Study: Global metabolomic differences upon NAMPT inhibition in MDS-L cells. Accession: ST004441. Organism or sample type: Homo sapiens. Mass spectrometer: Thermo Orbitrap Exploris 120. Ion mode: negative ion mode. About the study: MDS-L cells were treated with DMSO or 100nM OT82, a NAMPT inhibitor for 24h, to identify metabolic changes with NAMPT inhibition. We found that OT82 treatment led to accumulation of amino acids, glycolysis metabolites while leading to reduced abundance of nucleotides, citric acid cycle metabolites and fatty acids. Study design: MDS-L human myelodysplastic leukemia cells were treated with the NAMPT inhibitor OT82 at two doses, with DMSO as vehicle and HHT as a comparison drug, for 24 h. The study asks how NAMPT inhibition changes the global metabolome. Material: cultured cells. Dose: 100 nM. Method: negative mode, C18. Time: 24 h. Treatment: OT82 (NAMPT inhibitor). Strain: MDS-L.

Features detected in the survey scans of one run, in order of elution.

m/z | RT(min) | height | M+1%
545.264 | 2.10 | 6.4e4 | -
236.096 | 2.10 | 6.4e4 | -
373.223 | 2.10 | 6.3e4 | -
802.559 | 2.10 | 5.4e4 | -
487.255 | 2.10 | 5.2e4 | -
387.275 | 2.10 | 4.9e4 | -
136.863 | 2.11 | 1.5e5 | -
180.067 | 2.11 | 1.3e5 | -
403.252 | 2.11 | 1.2e5 | -
375.257 | 2.11 | 1.1e5 | -
475.265 | 2.11 | 7.8e4 | -
134.047 | 2.11 | 5.5e4 | -
199.134 | 2.11 | 4.7e4 | -
449.174 | 2.11 | 4.2e4 | -
221.082 | 2.11 | 4.1e4 | -
263.060 | 2.11 | 3.5e5 | -
191.108 | 2.11 | 2.6e5 | -
287.186 | 2.11 | 1.6e5 | -
762.528 | 2.11 | 7.2e4 | -
814.559 | 2.11 | 6.1e4 | -
345.228 | 2.11 | 5.5e4 | -
375.166 | 2.11 | 5.1e4 | -
357.123 | 2.12 | 2.8e5 | -
195.139 | 2.12 | 1.3e5 | -
251.060 | 2.12 | 9.8e4 | -
399.239 | 2.12 | 7.4e4 | -
343.231 | 2.12 | 6.9e4 | -
349.091 | 2.12 | 6.8e4 | -
301.202 | 2.12 | 5.6e4 | -
89.941 | 2.12 | 4.5e4 | -
436.283 | 2.12 | 1.9e5 | -
203.108 | 2.12 | 1.7e5 | -
426.315 | 2.12 | 1.6e5 | 37
910.553 | 2.12 | 7.3e4 | -
423.145 | 2.12 | 6.3e4 | -
377.273 | 2.12 | 5.3e4 | -
298.156 | 2.12 | 5.2e4 | -
835.533 | 2.13 | 2.6e5 | -
341.233 | 2.13 | 1.3e5 | -
422.150 | 2.13 | 1.1e5 | -
694.482 | 2.13 | 8.6e4 | -
721.501 | 2.13 | 7.6e4 | -
253.217 | 2.13 | 5.2e4 | -
223.134 | 2.13 | 2.4e5 | -
489.213 | 2.13 | 1.8e5 | 44
353.207 | 2.13 | 1.4e5 | -
325.202 | 2.13 | 6.2e4 | -
128.960 | 2.13 | 5.8e4 | -
129.092 | 2.13 | 5.3e4 | -
358.250 | 2.13 | 4.9e4 | -
308.198 | 2.14 | 7.9e4 | -
201.906 | 2.14 | 7.1e4 | -
860.538 | 2.14 | 5.6e4 | -
563.248 | 2.14 | 4.9e4 | -
249.150 | 2.14 | 2.4e5 | -
416.022 | 2.14 | 1.1e5 | -
428.311 | 2.14 | 8.3e4 | -
794.547 | 2.14 | 8.0e4 | -
869.611 | 2.14 | 5.4e4 | -
285.207 | 2.15 | 3.1e5 | -
219.103 | 2.15 | 1.6e5 | -
764.523 | 2.15 | 1.6e5 | 43
405.268 | 2.15 | 1.4e5 | -
428.184 | 2.15 | 1.2e5 | -
227.202 | 2.15 | 1.1e5 | -
820.600 | 2.15 | 8.6e4 | -
429.191 | 2.15 | 8.4e4 | -
369.265 | 2.15 | 7.3e4 | -
826.597 | 2.15 | 5.8e4 | -
213.186 | 2.15 | 4.1e4 | -
371.138 | 2.15 | 4.1e5 | -
448.175 | 2.15 | 2.6e5 | -
391.289 | 2.15 | 2.4e5 | -
408.269 | 2.15 | 1.8e5 | -
371.244 | 2.15 | 1.7e5 | -
587.239 | 2.15 | 8.2e4 | -
406.307 | 2.15 | 6.3e4 | -
285.083 | 2.15 | 6.0e4 | -
489.269 | 2.15 | 5.0e4 | -
443.196 | 2.15 | 3.9e5 | -
616.462 | 2.15 | 1.2e5 | -
506.137 | 2.15 | 1.1e5 | -
510.262 | 2.15 | 9.3e4 | -
565.396 | 2.15 | 8.6e4 | -
768.531 | 2.15 | 7.4e4 | -
615.360 | 2.15 | 7.3e4 | -
479.394 | 2.15 | 6.8e4 | -
368.164 | 2.15 | 6.6e4 | -
239.126 | 2.16 | 3.5e5 | -
225.111 | 2.16 | 2.5e5 | -
378.294 | 2.16 | 1.4e5 | -
839.563 | 2.16 | 1.2e5 | -
738.508 | 2.16 | 9.6e4 | -
497.168 | 2.16 | 7.9e4 | -
551.362 | 2.16 | 7.9e4 | -
243.087 | 2.16 | 6.6e4 | -
424.274 | 2.16 | 6.6e4 | -
427.190 | 2.16 | 6.1e4 | -
397.226 | 2.16 | 5.6e4 | -
585.528 | 2.16 | 5.5e4 | -
590.339 | 2.16 | 5.5e4 | -
467.232 | 2.16 | 2.3e5 | -
243.160 | 2.16 | 1.8e5 | -
489.147 | 2.16 | 1.1e5 | -
541.305 | 2.16 | 8.1e4 | -
118.970 | 2.16 | 7.7e4 | -
631.516 | 2.16 | 7.7e4 | -
399.252 | 2.16 | 7.6e4 | -
794.583 | 2.16 | 6.7e4 | -
867.597 | 2.16 | 5.6e4 | -
241.181 | 2.17 | 3.9e5 | -
604.462 | 2.17 | 8.4e4 | -
404.328 | 2.17 | 7.6e4 | -
387.239 | 2.17 | 6.0e4 | -
549.290 | 2.17 | 9.9e4 | -
476.192 | 2.17 | 8.1e4 | -
438.253 | 2.17 | 8.0e4 | -
395.239 | 2.17 | 6.5e4 | -
401.218 | 2.17 | 5.9e4 | -
229.108 | 2.17 | 5.8e4 | -
580.361 | 2.17 | 5.7e4 | -
378.301 | 2.17 | 5.5e4 | -
454.275 | 2.18 | 4.1e5 | -
366.163 | 2.18 | 3.6e5 | -
367.161 | 2.18 | 3.6e5 | -
420.153 | 2.18 | 2.9e5 | -
357.247 | 2.18 | 2.3e5 | -
169.123 | 2.18 | 2.1e5 | -
253.181 | 2.18 | 1.4e5 | -
381.195 | 2.18 | 1.3e5 | -
597.368 | 2.18 | 1.2e5 | -
503.163 | 2.18 | 1.2e5 | -
167.144 | 2.18 | 1.1e5 | -
794.547 | 2.18 | 8.5e4 | -
350.237 | 2.18 | 7.8e4 | -
561.438 | 2.18 | 7.4e4 | -
161.100 | 2.18 | 4.4e4 | -
371.226 | 2.18 | 4.0e4 | -
352.202 | 2.18 | 2.8e5 | -
277.181 | 2.18 | 2.7e5 | -
405.304 | 2.18 | 2.5e5 | -
509.261 | 2.18 | 2.3e5 | -
417.268 | 2.18 | 2.2e5 | 33
361.278 | 2.18 | 2.2e5 | -
421.299 | 2.18 | 1.8e5 | -
447.173 | 2.18 | 1.5e5 | -
413.166 | 2.18 | 1.5e5 | -
435.278 | 2.18 | 1.4e5 | -
455.267 | 2.18 | 1.3e5 | -
307.078 | 2.18 | 1.1e5 | -
470.286 | 2.18 | 1.1e5 | -
407.283 | 2.18 | 1.0e5 | -
481.115 | 2.18 | 1.0e5 | -
354.203 | 2.18 | 9.7e4 | -
283.192 | 2.18 | 9.2e4 | -
450.272 | 2.18 | 8.7e4 | -
498.263 | 2.18 | 7.9e4 | -
766.540 | 2.18 | 7.0e4 | -
433.152 | 2.18 | 6.2e4 | -
764.544 | 2.18 | 5.9e4 | -
163.040 | 2.18 | 5.6e4 | -
521.397 | 2.18 | 5.5e4 | -
654.360 | 2.18 | 5.5e4 | -
817.579 | 2.18 | 4.3e4 | -
194.082 | 2.19 | 3.0e5 | -
479.118 | 2.19 | 2.0e5 | -
412.170 | 2.19 | 2.0e5 | -
343.267 | 2.19 | 1.8e5 | 31
579.357 | 2.19 | 1.5e5 | -
474.388 | 2.19 | 1.4e5 | -
289.087 | 2.19 | 1.2e5 | -
405.286 | 2.19 | 8.6e4 | -
481.302 | 2.19 | 7.8e4 | -
317.124 | 2.19 | 5.9e4 | -
199.098 | 2.19 | 5.1e4 | -
121.944 | 2.19 | 4.6e4 | -
297.171 | 2.19 | 1.1e5 | -
687.578 | 2.19 | 7.6e4 | -
219.088 | 2.19 | 7.2e4 | -
387.275 | 2.19 | 6.6e4 | -
253.217 | 2.19 | 6.5e4 | -
367.223 | 2.19 | 2.6e5 | -
408.269 | 2.19 | 2.2e5 | -
427.182 | 2.19 | 1.8e5 | -
137.892 | 2.19 | 1.3e5 | -
393.374 | 2.19 | 9.8e4 | -
612.404 | 2.19 | 9.2e4 | -
271.119 | 2.19 | 7.5e4 | -
612.386 | 2.19 | 7.3e4 | -
269.249 | 2.19 | 6.2e4 | -
325.257 | 2.19 | 5.5e4 | -
215.051 | 2.19 | 4.1e4 | -
617.482 | 2.20 | 1.9e5 | -
448.167 | 2.20 | 1.2e5 | -
653.358 | 2.20 | 1.1e5 | -
455.277 | 2.20 | 9.8e4 | -
258.216 | 2.20 | 7.7e4 | -
545.264 | 2.20 | 7.0e4 | -
495.318 | 2.20 | 5.8e4 | -
331.140 | 2.20 | 8.9e4 | -
128.960 | 2.20 | 6.9e4 | -
641.091 | 2.20 | 6.1e4 | -
403.325 | 2.21 | 2.8e5 | -
611.402 | 2.21 | 1.5e5 | -
309.207 | 2.21 | 7.2e4 | -
122.025 | 2.21 | 5.3e4 | -
148.907 | 2.21 | 5.0e4 | -
430.871 | 2.21 | 3.8e5 | -
83.050 | 2.21 | 3.6e5 | -
426.877 | 2.21 | 3.3e5 | -
418.344 | 2.21 | 2.3e5 | -
432.868 | 2.21 | 2.0e5 | -
318.905 | 2.21 | 2.0e5 | -
490.892 | 2.21 | 2.0e5 | -
392.317 | 2.21 | 1.7e5 | -
404.292 | 2.21 | 1.5e5 | -
316.908 | 2.21 | 1.5e5 | -
488.895 | 2.21 | 1.5e5 | -
387.294 | 2.21 | 9.5e4 | -
677.449 | 2.21 | 9.4e4 | -
143.991 | 2.21 | 8.3e4 | -
95.025 | 2.21 | 7.8e4 | -
73.030 | 2.21 | 7.5e4 | -
468.844 | 2.21 | 7.4e4 | -
214.833 | 2.21 | 6.9e4 | -
311.223 | 2.22 | 2.6e5 | -
469.293 | 2.22 | 1.9e5 | -
466.847 | 2.22 | 1.5e5 | -
132.900 | 2.22 | 1.5e5 | -
474.879 | 2.22 | 1.1e5 | -
146.908 | 2.22 | 1.0e5 | -
393.313 | 2.22 | 8.6e4 | -
423.145 | 2.22 | 6.4e4 | -
623.348 | 2.22 | 3.9e5 | 39
351.231 | 2.22 | 2.7e5 | -
160.936 | 2.22 | 2.5e5 | -
317.132 | 2.22 | 2.0e5 | -
397.254 | 2.22 | 2.0e5 | -
861.550 | 2.22 | 1.8e5 | 70
299.223 | 2.22 | 1.5e5 | -
422.151 | 2.22 | 1.4e5 | -
580.340 | 2.22 | 1.3e5 | -
464.851 | 2.22 | 1.2e5 | -
118.016 | 2.22 | 1.1e5 | -
601.451 | 2.22 | 1.1e5 | -
81.035 | 2.22 | 1.1e5 | -
281.249 | 2.22 | 1.1e5 | -
392.289 | 2.22 | 1.0e5 | -
841.502 | 2.22 | 9.8e4 | 71
476.876 | 2.22 | 6.8e4 | -
342.153 | 2.23 | 2.8e5 | -
135.895 | 2.23 | 2.7e5 | -
145.051 | 2.23 | 2.2e5 | -
293.153 | 2.23 | 1.7e5 | -
513.435 | 2.23 | 1.6e5 | -
615.502 | 2.23 | 1.5e5 | -
472.257 | 2.23 | 1.2e5 | -
355.153 | 2.23 | 1.2e5 | -
409.262 | 2.23 | 1.1e5 | -
173.082 | 2.23 | 8.7e4 | -
381.260 | 2.23 | 8.7e4 | -
287.114 | 2.23 | 8.6e4 | -
539.326 | 2.23 | 8.1e4 | -
489.343 | 2.23 | 7.7e4 | -
421.156 | 2.23 | 7.1e4 | -
222.125 | 2.23 | 6.3e4 | -
315.075 | 2.23 | 3.6e5 | -
118.927 | 2.23 | 3.1e5 | -
256.236 | 2.23 | 1.3e5 | -
859.534 | 2.23 | 1.0e5 | -
261.985 | 2.23 | 9.1e4 | -
155.071 | 2.23 | 8.6e4 | -
466.310 | 2.23 | 7.2e4 | -
157.872 | 2.23 | 6.0e4 | -
297.047 | 2.24 | 2.7e5 | -
349.055 | 2.24 | 1.3e5 | -
698.973 | 2.24 | 9.9e4 | -
397.093 | 2.24 | 8.5e4 | -
85.030 | 2.24 | 8.1e4 | -
426.188 | 2.24 | 2.7e5 | -
136.863 | 2.24 | 1.8e5 | -
155.874 | 2.24 | 1.5e5 | -
521.219 | 2.24 | 1.3e5 | -
379.244 | 2.24 | 1.2e5 | -
417.172 | 2.24 | 9.8e4 | -
403.138 | 2.24 | 9.4e4 | -
447.236 | 2.24 | 8.5e4 | -
667.449 | 2.24 | 6.2e4 | -
345.155 | 2.24 | 5.6e4 | -
611.037 | 2.24 | 3.0e5 | -
867.518 | 2.24 | 3.0e5 | 36
420.153 | 2.24 | 2.3e5 | -
888.567 | 2.24 | 1.9e5 | -
526.203 | 2.24 | 1.5e5 | -
749.532 | 2.24 | 1.4e5 | -
368.219 | 2.24 | 1.4e5 | -
411.234 | 2.24 | 1.4e5 | -
594.376 | 2.24 | 1.3e5 | -
590.267 | 2.24 | 1.0e5 | -
586.992 | 2.24 | 1.0e5 | -
912.568 | 2.24 | 9.9e4 | -
269.249 | 2.24 | 9.2e4 | -
241.108 | 2.24 | 8.0e4 | -
433.167 | 2.24 | 7.8e4 | -
185.118 | 2.24 | 7.7e4 | -
844.607 | 2.24 | 5.5e4 | -
537.383 | 2.25 | 1.3e5 | -
579.412 | 2.25 | 1.2e5 | -
308.198 | 2.25 | 1.0e5 | -
239.127 | 2.25 | 9.3e4 | -
686.471 | 2.25 | 6.2e4 | -
217.108 | 2.25 | 6.1e4 | -
122.024 | 2.25 | 5.8e4 | -
477.344 | 2.25 | 4.3e5 | 34
473.385 | 2.25 | 3.5e5 | -
253.142 | 2.25 | 2.9e5 | -
136.863 | 2.25 | 2.1e5 | -
724.487 | 2.25 | 1.6e5 | 50
241.217 | 2.25 | 1.4e5 | -
325.238 | 2.25 | 1.2e5 | -
746.513 | 2.25 | 1.2e5 | -
698.471 | 2.25 | 1.1e5 | -
227.092 | 2.25 | 9.7e4 | -
422.151 | 2.25 | 8.4e4 | -
545.264 | 2.25 | 7.4e4 | -
766.539 | 2.25 | 7.4e4 | -
413.166 | 2.25 | 7.2e4 | -
491.191 | 2.25 | 7.0e4 | -
489.269 | 2.25 | 6.1e4 | -
587.238 | 2.25 | 6.1e4 | -
438.253 | 2.25 | 5.8e4 | -
74.025 | 2.25 | 5.5e4 | -
342.173 | 2.26 | 2.2e5 | -
388.155 | 2.26 | 1.6e5 | -
527.253 | 2.26 | 1.4e5 | -
463.166 | 2.26 | 1.3e5 | -
863.565 | 2.26 | 9.6e4 | -
580.362 | 2.26 | 8.9e4 | -
692.470 | 2.26 | 8.7e4 | -
367.269 | 2.26 | 8.5e4 | -
227.015 | 2.26 | 8.5e4 | -
612.386 | 2.26 | 7.3e4 | -
590.339 | 2.26 | 6.4e4 | -
381.241 | 2.26 | 6.2e4 | -
348.203 | 2.26 | 4.2e5 | -
368.266 | 2.26 | 3.6e5 | -
312.172 | 2.26 | 3.2e5 | -
401.141 | 2.26 | 2.4e5 | -
241.072 | 2.26 | 1.3e5 | -
535.413 | 2.26 | 1.3e5 | -
239.165 | 2.26 | 1.0e5 | -
137.036 | 2.26 | 1.0e5 | -
441.253 | 2.26 | 8.4e4 | -
618.485 | 2.26 | 8.3e4 | -
373.297 | 2.26 | 7.5e4 | -
813.548 | 2.26 | 6.8e4 | -
426.315 | 2.26 | 5.5e4 | -
222.114 | 2.26 | 5.3e4 | -
96.970 | 2.27 | 3.4e5 | -
329.288 | 2.27 | 2.6e5 | -
223.020 | 2.27 | 7.5e4 | -
78.959 | 2.27 | 7.0e4 | -
149.945 | 2.27 | 6.8e4 | -
711.479 | 2.27 | 1.5e5 | 99
583.187 | 2.27 | 1.3e5 | -
699.980 | 2.27 | 7.8e4 | -
327.254 | 2.28 | 3.0e5 | -
383.280 | 2.28 | 8.2e4 | -
248.080 | 2.28 | 3.8e5 | 33
446.242 | 2.28 | 3.1e5 | -
84.951 | 2.28 | 1.7e5 | -
397.226 | 2.28 | 1.3e5 | -
255.088 | 2.28 | 1.3e5 | -
344.170 | 2.28 | 1.0e5 | -
102.957 | 2.28 | 8.4e4 | -
843.518 | 2.28 | 8.0e4 | -
243.087 | 2.28 | 8.0e4 | -
712.988 | 2.28 | 7.8e4 | -
612.331 | 2.28 | 6.2e4 | -
257.139 | 2.28 | 5.1e4 | -
515.235 | 2.28 | 4.4e4 | -
138.860 | 2.28 | 3.7e4 | -
126.936 | 2.28 | 3.7e4 | -
433.336 | 2.28 | 6.6e4 | -
219.088 | 2.28 | 5.1e4 | -
267.144 | 2.29 | 1.2e5 | -
699.477 | 2.29 | 1.1e5 | -
307.205 | 2.29 | 1.0e5 | -
295.228 | 2.29 | 8.3e4 | -
241.996 | 2.29 | 7.7e4 | -
685.464 | 2.29 | 7.5e4 | -
779.517 | 2.29 | 7.1e4 | -
565.245 | 2.29 | 6.8e4 | -
393.312 | 2.29 | 6.8e4 | -
113.061 | 2.29 | 5.8e4 | -
775.548 | 2.29 | 5.0e4 | -
198.932 | 2.29 | 4.7e4 | -
137.987 | 2.29 | 4.1e4 | -
136.991 | 2.29 | 4.1e4 | -
525.201 | 2.29 | 3.8e5 | -
